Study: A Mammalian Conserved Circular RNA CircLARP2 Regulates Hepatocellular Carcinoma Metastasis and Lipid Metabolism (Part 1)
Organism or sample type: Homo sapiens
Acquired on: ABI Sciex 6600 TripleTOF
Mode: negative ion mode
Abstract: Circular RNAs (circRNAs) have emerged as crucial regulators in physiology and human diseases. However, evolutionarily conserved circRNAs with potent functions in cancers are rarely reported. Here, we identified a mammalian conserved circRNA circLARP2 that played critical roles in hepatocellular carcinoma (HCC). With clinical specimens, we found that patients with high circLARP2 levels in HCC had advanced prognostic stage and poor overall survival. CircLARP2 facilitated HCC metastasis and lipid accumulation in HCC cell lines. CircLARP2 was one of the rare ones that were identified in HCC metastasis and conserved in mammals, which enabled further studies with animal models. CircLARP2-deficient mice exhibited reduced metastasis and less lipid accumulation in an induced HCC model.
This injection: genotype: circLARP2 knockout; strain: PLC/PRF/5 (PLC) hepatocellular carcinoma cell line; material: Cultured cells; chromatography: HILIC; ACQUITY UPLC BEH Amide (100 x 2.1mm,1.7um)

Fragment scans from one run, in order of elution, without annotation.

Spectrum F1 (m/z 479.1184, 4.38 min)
130.0874=999
212.0891=138
228.0536=31
228.0706=31
273.1332=31
283.1628=162
299.1317=31

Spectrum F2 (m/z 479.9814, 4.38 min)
59.0128=72
89.0264=216
130.0890=999
131.0894=144
156.9968=72
187.0043=144
212.0870=288
213.0950=216
228.0664=72
283.1581=360
284.1710=216
299.1219=72
299.1462=216

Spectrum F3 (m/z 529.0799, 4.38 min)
59.0096=132
89.0171=66
130.0858=691
132.9412=66
134.9365=66
147.0433=132
164.0750=999
165.0701=66
187.0024=132
212.0829=66
228.0579=66
262.0479=66
283.1605=198
284.1568=66
333.1138=264
333.1292=264
360.1459=132
431.2312=132

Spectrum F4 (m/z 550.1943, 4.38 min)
59.0117=42
130.0890=643
156.9898=472
157.9931=42
158.9873=42
164.0696=64
212.0952=132
283.1628=999
284.1686=64
299.1389=85

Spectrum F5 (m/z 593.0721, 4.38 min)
130.0858=999
156.9898=73
228.0664=555
283.1581=80
299.1389=887
300.1337=32

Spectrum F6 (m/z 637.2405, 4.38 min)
130.0858=440
228.0664=42
299.1365=999

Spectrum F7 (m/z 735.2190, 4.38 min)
130.0874=120
228.0642=71
299.1389=999
300.1459=46
468.1845=40

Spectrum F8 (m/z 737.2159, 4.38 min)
130.0842=112
228.0664=124
299.1365=999
300.1337=69
301.1400=152

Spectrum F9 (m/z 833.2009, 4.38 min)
130.0890=87
228.0685=118
299.1389=999
300.1483=34
301.1375=89
397.1117=59
468.1875=92
566.1559=99
637.2343=59

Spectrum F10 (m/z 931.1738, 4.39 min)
130.0922=41
228.0685=69
299.1389=999
397.1145=55
468.1997=143
495.0875=153
566.1559=240
637.2378=89
664.1329=107
735.2117=55

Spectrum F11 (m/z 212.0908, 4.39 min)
59.0139=46
130.0890=999

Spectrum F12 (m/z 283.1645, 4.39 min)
130.0874=999

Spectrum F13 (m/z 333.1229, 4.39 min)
72.0110=80
103.0588=124
130.0874=994
147.0467=448
164.0714=999

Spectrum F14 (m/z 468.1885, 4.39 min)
130.0890=999
147.0450=46
164.0714=63
299.1341=169

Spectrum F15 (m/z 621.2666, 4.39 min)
130.0858=450
283.1628=999
299.1341=491

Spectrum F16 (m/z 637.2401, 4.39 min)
130.0858=347
299.1365=999

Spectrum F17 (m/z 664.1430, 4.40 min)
130.0858=308
228.0621=64
299.1365=999

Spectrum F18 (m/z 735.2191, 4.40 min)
130.0842=144
228.0621=64
299.1365=999
300.1386=67
468.1815=65

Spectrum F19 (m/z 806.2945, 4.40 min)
130.0890=50
299.1365=999
300.1411=43
468.1875=78

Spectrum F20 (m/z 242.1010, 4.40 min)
43.0168=36
43.0232=71
61.9910=107
71.0129=36
72.9933=71
88.0454=71
89.0265=999
116.0682=36
130.0860=407
146.0807=36

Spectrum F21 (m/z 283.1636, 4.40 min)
89.0238=56
130.0876=999

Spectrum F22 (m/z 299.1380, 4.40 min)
130.0860=999

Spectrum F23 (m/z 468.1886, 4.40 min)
89.0251=78
130.0860=999
299.1393=164

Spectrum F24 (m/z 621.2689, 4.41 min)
130.0876=375
258.0738=153
283.1608=999
284.1619=31
299.1369=236

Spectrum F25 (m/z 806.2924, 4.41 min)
130.0908=78
283.1608=59
299.1369=999
300.1414=58
468.1821=118
637.2245=73

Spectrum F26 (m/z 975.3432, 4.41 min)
299.1369=999
468.1821=238
637.2316=354
638.2216=33
806.2775=66

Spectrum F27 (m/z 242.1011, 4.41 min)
43.0186=49
61.9865=65
71.0497=49
88.0428=81
89.0238=999
130.0860=250
146.0807=33

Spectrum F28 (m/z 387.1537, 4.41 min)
59.0129=33
71.0153=66
88.0402=982
130.0876=49
146.0841=422
147.0486=49
164.0698=49
172.1234=49
218.1026=999

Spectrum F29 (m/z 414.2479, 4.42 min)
88.0402=176
130.0860=425
146.0841=176
218.1026=611
256.0552=44
281.1405=44
283.1585=88
414.2422=999

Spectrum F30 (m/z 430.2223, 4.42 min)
59.0172=82
89.0238=41
130.0860=461
164.0698=41
188.0436=41
209.0960=41
310.1112=82
414.2422=123
415.2466=82
430.2169=999

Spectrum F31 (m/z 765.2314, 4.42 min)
89.0251=74
130.0876=185
131.0928=37
242.1011=37
257.2483=37
258.0738=799
259.0725=37
283.1443=37
299.1442=999
300.1414=111
301.1404=185
301.1599=37
427.1302=185
468.1760=37
468.2034=37
596.1804=74

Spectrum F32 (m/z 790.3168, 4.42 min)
130.0892=36
258.0760=89
283.1608=999
284.1761=36
299.1345=406
301.1282=54
452.2008=106
453.2054=36
468.1942=36
621.2542=71

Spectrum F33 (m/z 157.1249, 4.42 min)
59.0161=999

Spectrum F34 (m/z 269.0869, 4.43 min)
43.0186=54
59.0129=91
71.0130=65
89.0225=999

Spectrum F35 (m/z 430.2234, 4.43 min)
59.0118=21
71.0118=21
88.0389=210
89.0145=21
130.0860=267
146.0841=143
164.0645=21
172.1290=21
201.0257=21
218.1047=390
261.1256=21
297.1014=21
297.1160=21
299.1078=21
310.0914=21
357.2058=21
430.2228=999

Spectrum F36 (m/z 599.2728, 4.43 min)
89.0238=68
92.9277=46
130.0860=46
164.0699=46
430.2228=999
431.2289=46

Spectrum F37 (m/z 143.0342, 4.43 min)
44.9994=999

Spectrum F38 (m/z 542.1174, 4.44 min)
102.0557=91
115.0215=366
130.0908=792
146.0467=999
157.0323=274
164.0645=91
169.0330=91
187.0411=670
203.0769=91
204.0211=457
205.0540=274
218.1047=91
242.0880=91
277.0677=91
299.1394=807
373.1765=183
389.1472=183
414.2394=274

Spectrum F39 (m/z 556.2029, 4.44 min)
88.0375=41
130.0876=122
146.0484=122
204.0151=41
218.1026=999
219.0998=41
242.0815=41
256.0530=41
299.1491=122
371.1652=41
373.1711=81
387.1429=163
389.1610=41
414.2508=81

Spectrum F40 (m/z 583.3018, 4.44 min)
88.0415=45
130.0924=134
146.0433=179
147.0452=45
204.0191=45
218.0964=179
284.1572=45
299.1078=45
316.1008=89
317.1434=45
387.1484=89
414.2022=45
414.2422=999
415.2409=134
415.2552=45
430.2228=767
431.2435=89
452.1830=45

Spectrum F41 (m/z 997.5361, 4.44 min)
414.2422=126
430.2083=99
430.2286=39
740.3768=20
741.3865=20
937.5064=59
937.5279=39
949.4921=39
954.1479=20
965.5317=20
967.5369=179
967.5893=39
968.5118=39
968.5380=20
979.4837=20
979.5321=39
994.3819=39
997.5303=999

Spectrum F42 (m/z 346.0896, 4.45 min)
71.0165=66
71.0472=33
88.0388=999
89.0251=66
115.0214=66
116.0712=33
146.0857=451
157.0322=33
187.0371=66
200.0903=33
218.1046=234

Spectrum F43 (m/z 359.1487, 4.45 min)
59.0118=97
89.0264=65
91.0316=32
100.0372=32
119.0312=32
130.0875=999
131.0847=65
132.0146=32
132.0937=97
146.0517=65
168.0369=32
170.0428=32
190.0412=65
190.0780=97
226.0382=65
297.1158=32
302.0724=32

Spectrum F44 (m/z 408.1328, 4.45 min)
71.0117=293
83.0155=293
85.0092=769
100.0372=293
113.0259=366
130.0859=485
142.0499=366
145.0228=364
145.0346=999
164.0734=964
169.0311=293
187.0448=485
217.0537=996
228.0729=366
277.0721=293
307.0823=575
318.0973=293
408.1331=506

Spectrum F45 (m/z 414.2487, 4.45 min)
71.0117=150
88.0362=150
100.0443=150
127.0239=150
130.0859=999
142.0482=150
145.0312=300
146.0432=150
154.0478=150
164.0752=150
187.0429=449
217.0475=300
217.0558=749
228.0708=300
281.1262=300
283.1560=599
318.1049=300
408.1189=300

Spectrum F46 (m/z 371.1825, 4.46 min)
59.0096=35
71.0129=35
71.0449=35
71.0520=35
88.0414=999
105.9821=69
130.0859=173
138.0161=138
143.0430=35
146.0449=104
146.0857=185
182.0760=104
210.0662=69
218.1004=675
219.1163=35
240.0894=138
240.0959=35

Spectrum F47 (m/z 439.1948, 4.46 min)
88.0388=553
146.0823=148
218.1046=999
219.1039=35

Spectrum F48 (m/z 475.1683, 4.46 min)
88.0401=475
146.0874=93
218.1025=999
219.1039=30

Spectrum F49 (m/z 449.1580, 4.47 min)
83.0117=77
84.0095=51
85.0093=51
101.0221=77
130.0860=77
142.0499=265
145.0330=273
146.0433=51
154.0479=51
184.0609=51
187.0410=213
217.0559=150
228.0603=103
247.0630=999
248.0734=51
288.0931=51
348.1103=547
449.1552=103

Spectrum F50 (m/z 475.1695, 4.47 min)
88.0388=343
146.0790=90
218.1046=999

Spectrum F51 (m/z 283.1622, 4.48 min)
61.9888=999
71.0508=344
88.0428=322
99.0475=127
116.0742=52
130.0876=704
146.0841=434

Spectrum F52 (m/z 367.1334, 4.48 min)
58.0283=33
74.0234=32
102.0557=166
146.0467=999
187.0430=39

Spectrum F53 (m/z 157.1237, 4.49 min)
59.0151=999

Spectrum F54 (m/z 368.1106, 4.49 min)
43.0177=37
58.0304=37
74.0234=37
102.0557=224
103.0603=108
146.0450=999
147.0503=555
149.0507=37
199.0383=37

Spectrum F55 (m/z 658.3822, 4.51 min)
88.0402=345
89.0477=41
146.0859=145
187.1084=41
217.1099=41
218.1069=999
219.1062=156
628.3494=41
641.3496=41
658.3890=447

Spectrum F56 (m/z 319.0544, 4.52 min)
61.9888=280
71.0106=123
71.0509=123
72.9946=31
88.0402=999
98.0182=31
115.0216=62
129.0528=31
130.0797=31
146.0842=786
148.0421=31
158.0341=31
187.0373=62
188.0418=62
218.1027=154

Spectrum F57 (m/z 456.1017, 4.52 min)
88.0429=299
146.0808=127
199.0424=47
218.1006=999

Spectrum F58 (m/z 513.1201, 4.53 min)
88.0429=363
114.0561=182
146.0791=182
199.0325=363
199.0464=182
218.1006=908
256.0621=999
317.0910=182
317.1461=182
353.0303=182

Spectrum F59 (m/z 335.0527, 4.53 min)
46.9967=999
89.0225=333
96.0086=333
130.0844=333
146.0518=666
148.0453=999
164.0770=333

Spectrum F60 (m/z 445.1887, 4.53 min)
88.0415=269
89.0278=67
130.0812=67
146.0416=67
146.0535=135
146.0789=67
148.0351=67
185.0535=67
187.0372=135
198.0503=67
199.0303=67
218.1046=336
219.1143=269
225.0928=135
226.0890=999
227.0555=67
276.0557=202
288.0645=135

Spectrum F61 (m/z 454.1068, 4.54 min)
41.9990=143
86.0215=143
88.0441=143
102.9790=72
111.9945=72
120.0036=72
120.0159=143
130.0844=72
137.1113=72
145.9890=143
180.1114=143
218.0963=143
224.0989=358
229.1352=999
229.1480=143
255.1117=215
298.1534=215
313.1149=143

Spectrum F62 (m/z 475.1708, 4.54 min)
88.0415=389
146.0840=91
218.1025=999

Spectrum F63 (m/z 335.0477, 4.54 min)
46.9957=999
58.0315=129
71.0117=64
85.0079=64
100.0429=129
112.9721=64
112.9841=129
115.0139=64
135.9718=64
145.0364=129
146.0450=64
148.0453=987
164.0698=64
176.0574=64
187.0391=193
217.0497=64

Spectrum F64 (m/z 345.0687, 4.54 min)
46.9967=77
58.0283=77
72.0433=77
74.0258=789
88.0362=232
98.0237=310
102.0628=155
116.0364=999
130.0908=77
146.0484=559
148.0385=77
160.0576=387
187.0449=77

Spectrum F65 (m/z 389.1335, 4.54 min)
59.0129=64
71.0129=42
74.0246=42
85.0092=42
88.0388=185
102.0542=106
145.0330=42
146.0467=999
146.0840=121
160.0629=42
187.0410=42
218.1046=307
220.1034=64
228.0709=42
277.0793=42
288.0859=42

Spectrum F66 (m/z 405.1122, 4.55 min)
71.0153=72
88.0388=999
116.0364=96
146.0450=48
146.0840=136
160.0594=130
192.0455=48
218.1025=837

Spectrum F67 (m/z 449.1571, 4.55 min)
83.0169=107
85.0092=94
100.0429=40
142.0516=252
145.0330=265
154.0496=62
166.0574=50
169.0293=50
184.0609=50
187.0410=218
217.0559=359
218.1005=66
228.0709=220
247.0608=999
330.1051=50
348.1154=798
349.1098=61
449.1610=267

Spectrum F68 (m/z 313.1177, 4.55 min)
71.0106=58
71.0509=116
72.0075=58
88.0402=999
98.0614=58
99.0420=58
100.0388=58
116.0319=58
116.0758=58
146.0859=920
150.0577=58
218.1007=174
218.1131=174

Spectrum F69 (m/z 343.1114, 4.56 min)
72.0433=599
74.0271=799
98.0238=400
116.0335=999
148.0318=200
148.0472=799
160.0595=799
212.0956=200
283.2532=200

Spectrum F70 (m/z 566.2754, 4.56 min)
88.0389=262
116.0743=39
146.0774=58
218.1027=999
219.1020=39
301.1454=39
343.1498=58
549.2540=77
566.2708=416

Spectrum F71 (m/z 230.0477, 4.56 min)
46.9948=999
59.0118=95
78.9581=472
100.0430=95
125.0019=189
130.0845=472
148.0403=95

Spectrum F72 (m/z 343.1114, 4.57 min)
72.0433=106
72.0505=35
74.0271=218
98.0238=71
98.0322=35
116.0350=999
130.0893=71
146.0417=71
160.0613=293
212.0997=35
271.0085=35

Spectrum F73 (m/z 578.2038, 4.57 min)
72.0111=136
88.0350=34
119.0298=34
148.0455=68
150.0405=34
150.0508=68
218.1027=170
296.0756=68
297.0410=34
313.1176=483
314.1205=34
317.0710=34
329.9956=34
330.9970=34
331.0890=68
348.1053=34
357.1051=999
358.1122=68

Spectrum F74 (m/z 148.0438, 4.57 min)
46.9958=999
